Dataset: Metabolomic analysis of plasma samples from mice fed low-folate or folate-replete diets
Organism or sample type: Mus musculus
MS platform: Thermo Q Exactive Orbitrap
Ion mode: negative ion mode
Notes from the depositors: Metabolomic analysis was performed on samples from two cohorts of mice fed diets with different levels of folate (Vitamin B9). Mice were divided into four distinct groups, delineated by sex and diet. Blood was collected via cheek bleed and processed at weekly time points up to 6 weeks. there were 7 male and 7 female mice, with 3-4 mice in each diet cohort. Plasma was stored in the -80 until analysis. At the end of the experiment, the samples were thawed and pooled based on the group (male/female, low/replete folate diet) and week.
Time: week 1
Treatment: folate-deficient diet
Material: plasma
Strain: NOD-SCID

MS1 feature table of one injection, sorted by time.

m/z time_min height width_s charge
173.958 3.82 5.8e4 74 -
400.210 3.82 4.3e4 50 -
291.091 3.82 3.7e4 74 -
251.104 3.82 3.3e4 35 -
229.120 3.84 9.7e4 28 -
429.081 3.84 8.2e4 31 -
130.931 3.84 5.8e4 115 -
135.945 3.84 4.7e4 201 -
243.124 3.84 3.5e4 44 -
219.993 3.88 3.9e4 14 -
191.083 3.88 3.6e4 18 -
257.140 3.88 3.2e4 51 -
127.040 3.90 4.6e4 124 -
202.019 3.92 1.3e5 11 -
200.003 3.92 3.4e4 12 -
309.102 3.96 4.0e4 33 -
132.045 4.00 1.9e5 6 1
251.079 4.02 1.5e5 18 -
158.061 4.02 7.4e4 18 -
252.088 4.02 5.4e4 27 -
401.047 4.02 5.3e4 15 -
309.901 4.02 5.2e4 13 -
133.030 4.02 4.1e4 13 -
118.041 4.02 4.0e4 87 -
229.145 4.02 3.8e4 22 -
493.914 4.02 3.8e4 15 -
177.092 4.02 3.5e4 55 -
123.045 4.02 3.3e4 59 -
115.040 4.04 3.2e5 9 -
114.936 4.04 3.2e5 5 -
211.989 4.04 1.8e5 15 -
462.969 4.04 1.1e5 11 1
613.222 4.04 8.3e4 14 -
291.960 4.04 6.3e4 9 -
671.174 4.04 4.7e4 8 -
210.995 4.04 4.1e4 14 -
225.008 4.04 3.9e4 15 -
120.057 4.04 3.9e4 117 -
311.899 4.04 3.5e4 12 -
233.985 4.06 3.4e5 15 1
